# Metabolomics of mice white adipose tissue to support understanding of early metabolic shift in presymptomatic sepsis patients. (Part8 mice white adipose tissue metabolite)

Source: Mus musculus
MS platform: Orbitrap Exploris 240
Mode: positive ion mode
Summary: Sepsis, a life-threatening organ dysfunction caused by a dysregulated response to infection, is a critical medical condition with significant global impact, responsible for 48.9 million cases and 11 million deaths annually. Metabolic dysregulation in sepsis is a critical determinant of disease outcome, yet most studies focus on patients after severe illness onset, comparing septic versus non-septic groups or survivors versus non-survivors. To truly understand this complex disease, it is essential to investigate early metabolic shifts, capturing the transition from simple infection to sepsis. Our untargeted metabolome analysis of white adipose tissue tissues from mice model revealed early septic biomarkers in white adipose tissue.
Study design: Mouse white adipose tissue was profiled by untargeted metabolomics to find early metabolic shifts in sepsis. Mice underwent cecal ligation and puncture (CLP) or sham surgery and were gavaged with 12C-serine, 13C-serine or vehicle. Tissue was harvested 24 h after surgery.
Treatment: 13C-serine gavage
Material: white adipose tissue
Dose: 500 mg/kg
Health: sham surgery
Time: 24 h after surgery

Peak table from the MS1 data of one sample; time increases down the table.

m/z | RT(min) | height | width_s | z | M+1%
271.190 | 9.43 | 4.5e5 | 5 | - | -
390.358 | 9.43 | 3.2e5 | 11 | 1 | 26
293.173 | 9.43 | 2.6e5 | 4 | - | -
288.216 | 9.43 | 1.9e5 | 3 | - | -
473.345 | 9.43 | 1.8e5 | 3 | - | -
741.458 | 9.43 | 1.7e5 | 7 | 2 | 79
408.296 | 9.43 | 1.3e5 | 3 | - | -
188.128 | 9.43 | 8.1e4 | 13 | - | -
719.445 | 9.44 | 2.7e5 | 8 | 2 | 81
373.259 | 9.44 | 1.7e5 | 3 | - | -
623.453 | 9.44 | 1.6e5 | 13 | 2 | 60
522.283 | 9.44 | 1.5e5 | 3 | - | -
546.283 | 9.44 | 1.5e5 | 3 | - | -
413.251 | 9.44 | 1.5e5 | 3 | - | -
697.432 | 9.45 | 5.2e5 | 5 | 2 | 70
402.339 | 9.45 | 2.7e5 | 7 | - | -
739.606 | 9.45 | 1.9e5 | 7 | 1 | 41
503.822 | 9.45 | 1.2e5 | 16 | - | -
440.358 | 9.45 | 1.0e5 | 7 | - | -
416.354 | 9.45 | 1.0e5 | 6 | - | -
315.134 | 9.45 | 9.9e4 | 9 | - | -
291.195 | 9.45 | 9.1e4 | 7 | - | -
193.143 | 9.45 | 7.7e4 | 11 | - | -
364.227 | 9.46 | 2.6e5 | 4 | - | -
393.309 | 9.46 | 2.0e5 | 3 | - | -
349.181 | 9.46 | 1.2e5 | 6 | - | -
518.324 | 9.46 | 1.2e5 | 3 | - | -
537.535 | 9.46 | 8.5e4 | 9 | - | -
149.961 | 9.46 | 7.9e4 | 5 | - | -
143.107 | 9.46 | 7.3e4 | 6 | - | -
675.419 | 9.47 | 7.9e5 | 5 | 2 | 70
344.226 | 9.47 | 3.2e5 | 11 | - | -
665.461 | 9.47 | 8.4e4 | 7 | - | -
193.159 | 9.47 | 7.6e4 | 6 | - | -
214.217 | 9.49 | 1.4e5 | 3 | - | -
415.211 | 9.49 | 8.9e4 | 7 | - | -
144.983 | 9.49 | 8.2e4 | 4 | - | -
615.455 | 9.50 | 2.3e5 | 21 | - | -
257.248 | 9.50 | 8.6e4 | 10 | - | -
512.795 | 9.50 | 8.6e4 | 5 | - | -
